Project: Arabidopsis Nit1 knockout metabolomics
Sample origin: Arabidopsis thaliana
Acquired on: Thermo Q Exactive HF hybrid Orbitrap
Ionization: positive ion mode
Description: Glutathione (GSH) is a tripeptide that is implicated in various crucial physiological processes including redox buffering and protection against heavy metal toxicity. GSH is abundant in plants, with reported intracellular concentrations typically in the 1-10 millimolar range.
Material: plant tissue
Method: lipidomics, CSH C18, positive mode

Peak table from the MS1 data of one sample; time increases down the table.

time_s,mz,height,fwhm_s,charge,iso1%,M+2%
472,425.2906,5.4e5,4,-,-,-
472,765.6185,5.4e5,5,1,44,-
472,141.0006,4.0e6,12,-,-,-
472,129.1024,5.2e5,30,-,-,-
473,710.6666,3.3e6,6,1,47,11
473,680.6564,2.3e6,4,1,39,13
473,586.5929,1.4e6,3,1,41,11
473,595.4730,1.4e6,3,1,37,-
473,854.6649,1.3e6,4,-,-,-
473,597.4888,1.2e6,3,1,46,-
473,409.3835,9.1e5,4,1,42,-
473,551.5554,7.1e5,3,1,56,-
473,715.6396,6.4e5,5,-,-,-
473,702.6380,5.5e5,3,-,-,-
473,212.2380,5.4e5,7,-,-,-
473,748.6127,5.0e5,6,-,-,-
474,131.1631,1.7e6,3,-,-,-
474,896.6741,8.3e5,4,1,54,-
474,423.2896,8.5e5,4,1,37,-
474,670.6145,5.0e5,4,1,34,-
476,976.3371,8.3e5,4,-,-,-
476,908.1229,6.2e5,3,-,-,-
476,325.2208,5.9e5,14,-,-,-
476,171.1494,5.6e5,38,-,-,-
476,226.5610,4.7e6,3,-,-,-
476,226.8110,4.2e6,3,-,-,-
476,227.0606,3.7e6,3,2,27,-
476,226.5683,2.8e6,3,-,-,-
476,907.3454,2.7e6,3,1,87,-
476,226.8183,2.5e6,3,2,48,-
476,784.6616,2.4e6,4,1,50,20
476,227.0678,2.2e6,3,-,-,-
476,227.3105,2.1e6,3,-,-,-
476,732.6474,1.9e6,3,1,64,27
476,891.2396,1.3e6,3,1,79,67
476,978.3350,1.0e6,3,1,49,-
476,977.3396,9.9e5,4,-,-,-
476,350.2547,8.0e5,54,-,-,-
476,907.1245,6.5e5,3,-,-,-
476,285.0099,6.2e5,3,-,-,-
